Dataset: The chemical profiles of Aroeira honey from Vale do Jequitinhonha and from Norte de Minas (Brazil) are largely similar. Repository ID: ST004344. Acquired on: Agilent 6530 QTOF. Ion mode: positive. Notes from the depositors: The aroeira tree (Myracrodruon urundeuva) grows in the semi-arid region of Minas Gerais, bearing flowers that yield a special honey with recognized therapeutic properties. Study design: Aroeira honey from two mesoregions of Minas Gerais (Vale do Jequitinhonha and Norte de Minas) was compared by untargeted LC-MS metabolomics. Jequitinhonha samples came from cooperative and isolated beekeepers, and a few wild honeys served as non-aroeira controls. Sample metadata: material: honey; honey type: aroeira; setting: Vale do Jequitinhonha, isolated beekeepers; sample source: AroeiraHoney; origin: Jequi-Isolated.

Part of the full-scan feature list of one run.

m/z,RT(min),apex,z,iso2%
356.134,8.16,1.1e3,-,-
363.118,8.16,8.5e2,-,-
135.081,8.17,2.4e3,-,-
327.133,8.17,1.5e3,-,-
151.032,8.17,1.1e3,-,-
104.106,8.17,9.8e2,-,-
266.138,8.17,9.0e2,-,-
109.101,8.18,1.0e3,-,-
367.097,8.18,8.9e2,-,-
127.039,8.19,1.2e3,-,-
105.035,8.19,1.1e3,-,-
341.268,8.20,8.7e2,-,-
371.170,8.21,2.2e3,-,-
114.067,8.21,1.1e3,-,-
110.069,8.21,8.9e2,-,-
313.179,8.22,1.5e3,-,-
152.980,8.22,1.2e3,-,-
347.124,8.22,1.2e3,-,-
319.133,8.22,1.1e3,-,-
225.106,8.23,1.2e3,-,-
310.132,8.23,8.9e2,-,-
322.146,8.23,8.5e2,-,-
279.158,8.24,1.5e3,-,-
136.986,8.24,1.0e3,-,-
132.082,8.25,1.4e3,-,-
353.302,8.25,1.2e3,-,-
162.112,8.25,1.1e3,-,-
218.067,8.25,1.1e3,-,-
156.080,8.25,1.0e3,-,-
205.098,8.25,9.6e2,-,-
189.072,8.25,9.3e2,-,-
365.105,8.25,9.2e2,-,-
220.082,8.25,8.5e2,-,-
121.029,8.26,2.5e3,-,-
332.118,8.26,1.7e3,-,-
165.063,8.26,1.2e3,-,-
126.968,8.26,1.1e3,-,-
102.998,8.26,9.6e2,-,-
317.186,8.27,3.0e3,-,-
146.061,8.27,2.7e3,-,-
276.124,8.27,1.9e3,-,-
363.114,8.27,9.7e2,-,-
331.132,8.28,2.7e3,-,-
230.102,8.28,1.4e3,-,-
290.112,8.29,1.1e3,-,-
384.198,8.29,9.2e2,-,-
194.118,8.29,8.8e2,-,-
236.128,8.29,2.2e3,-,-
185.109,8.29,1.2e3,-,-
152.984,8.29,1.2e3,-,-
259.081,8.29,1.1e3,-,-
303.138,8.30,2.1e3,-,-
225.110,8.30,1.3e3,-,-
190.123,8.31,3.1e3,-,-
179.069,8.31,1.8e3,-,-
150.113,8.31,1.6e3,-,-
116.931,8.32,1.3e3,-,-
311.139,8.32,1.1e3,-,-
355.187,8.33,1.6e3,-,-
306.154,8.33,1.6e3,-,-
360.107,8.33,1.2e3,-,-
126.950,8.33,9.1e2,-,-
216.977,8.33,9.0e2,-,-
959.963,8.33,9.0e2,-,-
309.124,8.34,1.4e3,-,-
272.186,8.34,1.3e3,-,-
124.961,8.34,1.0e3,-,-
325.271,8.34,1.0e3,-,-
129.056,8.34,9.1e2,-,-
347.086,8.34,8.7e2,-,-
323.213,8.34,1.0e3,-,-
140.954,8.34,9.9e2,-,-
167.037,8.34,8.6e2,-,-
259.079,8.35,1.2e3,-,-
223.099,8.35,9.9e2,-,-
136.984,8.35,8.7e2,-,-
273.185,8.36,1.5e3,-,-
267.119,8.36,1.3e3,-,-
149.058,8.37,2.2e3,-,-
138.965,8.37,1.3e3,-,-
217.103,8.38,1.2e3,-,-
124.039,8.38,1.2e3,-,-
109.073,8.38,9.1e2,-,-
304.131,8.39,1.2e3,-,-
141.957,8.39,8.8e2,-,-
245.098,8.40,1.3e3,-,-
311.140,8.40,9.2e2,-,-
100.933,8.40,1.9e3,-,-
194.121,8.40,1.0e3,-,-
125.987,8.41,3.1e3,-,-
355.187,8.41,2.7e3,-,-
128.951,8.41,2.4e3,-,-
137.964,8.41,2.0e3,-,-
357.101,8.41,1.0e3,-,-
250.088,8.41,1.0e3,-,-
231.120,8.41,9.9e2,-,-
283.175,8.42,2.2e3,-,-
509.178,8.42,2.1e3,1,-
193.930,8.42,1.4e3,-,-
170.996,8.42,1.1e3,-,-
